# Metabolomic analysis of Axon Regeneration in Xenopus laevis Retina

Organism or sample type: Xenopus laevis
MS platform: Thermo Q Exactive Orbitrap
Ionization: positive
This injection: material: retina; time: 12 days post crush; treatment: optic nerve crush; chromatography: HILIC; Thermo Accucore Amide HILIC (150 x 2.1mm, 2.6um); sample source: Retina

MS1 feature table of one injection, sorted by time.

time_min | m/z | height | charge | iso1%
2.02 | 452.3211 | 3.8e5 | - | -
2.02 | 709.4912 | 3.6e5 | - | -
2.02 | 388.3932 | 3.5e5 | - | -
2.02 | 349.3288 | 3.3e5 | - | -
2.02 | 692.4051 | 3.2e5 | - | -
2.02 | 796.5404 | 3.2e5 | - | -
2.02 | 213.1523 | 2.8e5 | - | -
2.02 | 99.0557 | 2.7e5 | - | -
2.02 | 284.3432 | 2.7e5 | - | -
2.02 | 210.1333 | 2.6e5 | - | -
2.02 | 180.0877 | 2.6e5 | - | -
2.02 | 104.1091 | 2.6e5 | - | -
2.02 | 214.2162 | 2.6e5 | - | -
2.02 | 364.3412 | 2.5e5 | - | -
2.02 | 376.3567 | 2.5e5 | - | -
2.02 | 417.2083 | 2.4e5 | - | -
2.02 | 440.3573 | 2.4e5 | - | -
2.02 | 629.3138 | 2.4e5 | - | -
2.02 | 272.2773 | 2.3e5 | - | -
2.02 | 350.1662 | 2.3e5 | - | -
2.02 | 94.0656 | 2.3e5 | - | -
2.02 | 787.4778 | 2.3e5 | - | -
2.02 | 309.2460 | 2.3e5 | - | -
2.02 | 106.0654 | 2.2e5 | - | -
2.02 | 241.1835 | 2.2e5 | - | -
2.02 | 602.2358 | 2.2e5 | - | -
2.02 | 81.9884 | 2.1e5 | - | -
2.02 | 122.0965 | 2.1e5 | - | -
2.02 | 508.3325 | 2.0e5 | - | -
2.02 | 269.2147 | 2.0e5 | - | -
2.02 | 114.0664 | 1.8e5 | - | -
2.02 | 361.1457 | 1.7e5 | - | -
2.02 | 85.0765 | 1.6e5 | - | -
2.02 | 502.3726 | 1.6e5 | - | -
2.02 | 375.3444 | 1.6e5 | - | -
2.02 | 658.5084 | 1.6e5 | - | -
2.02 | 644.4925 | 1.4e5 | - | -
2.02 | 193.1334 | 1.4e5 | - | -
2.14 | 95.0607 | 1.7e6 | - | -
2.14 | 331.2083 | 1.7e6 | 1 | 20
2.14 | 476.3054 | 1.6e6 | - | -
2.14 | 566.3440 | 1.6e6 | 1 | 28
2.14 | 654.3962 | 1.5e6 | 1 | 26
2.14 | 133.0758 | 1.5e6 | - | -
2.14 | 228.2681 | 1.5e6 | - | -
2.14 | 141.1384 | 1.4e6 | - | -
2.14 | 520.3315 | 1.4e6 | 1 | 25
2.14 | 698.4221 | 1.3e6 | 1 | 41
2.14 | 167.1539 | 1.3e6 | - | -
2.14 | 349.1823 | 1.3e6 | - | -
2.14 | 217.1042 | 1.2e6 | - | -
2.14 | 313.3204 | 1.2e6 | 1 | 19
2.14 | 664.4615 | 1.2e6 | 1 | 47
2.14 | 444.3308 | 1.2e6 | 1 | 24
2.14 | 337.1454 | 1.2e6 | 1 | 16
2.14 | 81.0452 | 1.1e6 | - | -
2.14 | 708.4878 | 1.1e6 | 1 | 21
2.14 | 608.3836 | 1.1e6 | 1 | 35
2.14 | 328.2320 | 1.1e6 | - | -
2.14 | 393.2084 | 1.1e6 | 1 | 10
2.14 | 251.1847 | 1.0e6 | - | -
2.14 | 115.1230 | 1.0e6 | - | -
2.14 | 308.2422 | 1.0e6 | - | -
2.14 | 564.3577 | 9.9e5 | - | -
2.14 | 318.2784 | 9.8e5 | 1 | 27
2.14 | 139.1227 | 9.8e5 | - | -
2.14 | 69.0453 | 9.7e5 | - | -
2.14 | 326.3773 | 9.5e5 | 1 | 34
2.14 | 220.0898 | 9.3e5 | - | -
2.14 | 348.3252 | 9.3e5 | 1 | 36
2.14 | 478.2917 | 9.2e5 | 1 | 33
2.14 | 597.3384 | 9.1e5 | 1 | 48
2.14 | 268.2111 | 9.1e5 | - | -
2.14 | 271.2737 | 9.0e5 | - | -
2.14 | 483.1642 | 9.0e5 | - | -
2.14 | 314.3045 | 8.9e5 | - | -
2.14 | 212.1487 | 8.8e5 | - | -
2.14 | 365.1564 | 8.7e5 | - | -
2.14 | 132.1017 | 8.7e5 | - | -
2.14 | 240.1799 | 8.4e5 | - | -
2.14 | 460.2681 | 8.4e5 | - | -
2.14 | 285.3273 | 8.2e5 | - | -
2.14 | 321.1301 | 8.1e5 | - | -
2.14 | 312.2890 | 7.9e5 | - | -
2.14 | 326.2529 | 7.9e5 | - | -
2.14 | 675.3252 | 7.8e5 | 1 | 26
2.14 | 118.1227 | 7.7e5 | - | -
2.14 | 182.1900 | 7.6e5 | - | -
2.14 | 270.2785 | 7.5e5 | - | -
2.14 | 493.3123 | 7.3e5 | 1 | 25
2.14 | 196.2055 | 7.3e5 | 1 | 24
2.14 | 296.2940 | 7.2e5 | - | -
2.14 | 409.1824 | 7.1e5 | - | -
2.14 | 453.2087 | 7.0e5 | - | -
2.14 | 123.0790 | 6.9e5 | - | -
2.14 | 393.2850 | 6.8e5 | - | -
2.14 | 114.1277 | 6.7e5 | - | -
2.14 | 368.4241 | 6.7e5 | - | -
2.14 | 641.3646 | 6.6e5 | - | -
2.14 | 371.0913 | 6.6e5 | 1 | 23
2.14 | 652.4100 | 6.6e5 | 1 | 37
2.14 | 119.1179 | 6.5e5 | - | -
2.14 | 277.0769 | 6.4e5 | - | -
2.14 | 198.0973 | 6.4e5 | - | -
2.14 | 121.0162 | 6.3e5 | - | -
2.14 | 242.2836 | 6.3e5 | - | -
2.14 | 299.3048 | 6.3e5 | - | -
2.14 | 387.0860 | 6.2e5 | - | -
2.14 | 127.1229 | 6.2e5 | - | -
2.14 | 631.2990 | 6.2e5 | - | -
2.14 | 71.0821 | 6.2e5 | - | -
2.14 | 537.3380 | 6.2e5 | - | -
2.14 | 483.2470 | 6.1e5 | - | -
2.14 | 285.2893 | 6.1e5 | - | -
2.14 | 421.3161 | 6.1e5 | - | -
2.14 | 449.2860 | 6.0e5 | - | -
2.14 | 313.1976 | 6.0e5 | - | -
2.14 | 434.2656 | 5.9e5 | - | -
2.14 | 742.4478 | 5.9e5 | 1 | 53
2.14 | 366.2912 | 5.8e5 | - | -
2.14 | 239.1484 | 5.7e5 | - | -
2.14 | 509.2863 | 5.7e5 | - | -
2.14 | 91.0545 | 5.7e5 | - | -
2.14 | 527.2731 | 5.7e5 | - | -
2.14 | 116.1071 | 5.5e5 | - | -
2.14 | 587.2729 | 5.5e5 | - | -
2.14 | 245.1279 | 5.4e5 | - | -
2.14 | 208.1175 | 5.4e5 | - | -
2.14 | 400.3047 | 5.4e5 | - | -
2.14 | 338.2599 | 5.4e5 | - | -
2.14 | 195.1223 | 5.4e5 | - | -
2.14 | 118.0863 | 5.3e5 | - | -
2.14 | 342.3358 | 5.2e5 | - | -
2.14 | 429.3716 | 5.1e5 | - | -
2.14 | 144.9819 | 5.1e5 | - | -
2.14 | 130.1589 | 5.1e5 | - | -
2.14 | 203.1750 | 5.0e5 | - | -
2.14 | 481.2606 | 5.0e5 | - | -
2.14 | 100.1123 | 5.0e5 | - | -
2.14 | 557.1778 | 4.9e5 | - | -
2.14 | 342.1008 | 4.9e5 | - | -
2.14 | 372.2580 | 4.7e5 | - | -
2.14 | 277.1042 | 4.7e5 | - | -
2.14 | 571.2993 | 4.6e5 | - | -
2.14 | 84.0642 | 4.6e5 | - | -
2.14 | 258.2784 | 4.6e5 | - | -
2.14 | 296.2424 | 4.6e5 | - | -
2.14 | 111.0918 | 4.6e5 | - | -
2.14 | 330.3145 | 4.5e5 | - | -
2.14 | 570.4558 | 4.5e5 | - | -
2.14 | 685.3906 | 4.5e5 | - | -
2.14 | 228.2317 | 4.4e5 | - | -
2.14 | 541.2604 | 4.4e5 | - | -
2.14 | 454.3725 | 4.4e5 | - | -
2.14 | 543.2469 | 4.4e5 | - | -
2.14 | 472.3622 | 4.3e5 | - | -
2.14 | 553.3123 | 4.3e5 | - | -
2.14 | 394.3518 | 4.2e5 | - | -
2.14 | 506.3227 | 4.2e5 | - | -
2.14 | 659.3510 | 4.2e5 | - | -
2.14 | 482.4038 | 4.1e5 | - | -
2.14 | 495.0894 | 4.1e5 | 1 | 37
2.14 | 195.1489 | 4.1e5 | - | -
2.14 | 615.3252 | 4.0e5 | - | -
2.14 | 590.4244 | 3.9e5 | - | -
2.14 | 330.2265 | 3.9e5 | - | -
2.14 | 160.1329 | 3.9e5 | - | -
2.14 | 625.3902 | 3.9e5 | - | -
2.14 | 97.0763 | 3.8e5 | - | -
2.14 | 752.5132 | 3.8e5 | - | -
2.14 | 497.2343 | 3.7e5 | - | -
2.14 | 233.0779 | 3.6e5 | - | -
2.14 | 511.0842 | 3.5e5 | - | -
2.14 | 303.1407 | 3.5e5 | - | -
2.14 | 560.4139 | 3.4e5 | - | -
2.14 | 230.2473 | 3.3e5 | - | -
2.14 | 374.3408 | 3.3e5 | - | -
2.14 | 87.6947 | 3.2e5 | - | -
2.14 | 669.4170 | 3.2e5 | - | -
2.14 | 696.4354 | 3.2e5 | - | -
2.14 | 278.0665 | 3.1e5 | - | -
2.14 | 87.6960 | 3.1e5 | - | -
2.14 | 550.3488 | 3.1e5 | - | -
2.14 | 438.3777 | 3.1e5 | - | -
2.14 | 613.3391 | 3.0e5 | - | -
2.14 | 526.4300 | 3.0e5 | - | -
2.14 | 449.3473 | 3.0e5 | - | -
2.14 | 786.4749 | 2.9e5 | - | -
2.14 | 155.1539 | 2.9e5 | - | -
2.14 | 512.4141 | 2.9e5 | - | -
2.14 | 354.2839 | 2.9e5 | - | -
2.14 | 202.1797 | 2.8e5 | - | -
2.14 | 479.0944 | 2.8e5 | - | -
2.14 | 272.2941 | 2.8e5 | - | -
2.14 | 312.3616 | 2.8e5 | - | -
2.14 | 270.3147 | 2.7e5 | - | -
2.14 | 155.1442 | 2.7e5 | - | -
2.14 | 529.2704 | 2.7e5 | - | -
2.14 | 474.2898 | 2.7e5 | - | -
2.14 | 386.2374 | 2.7e5 | - | -
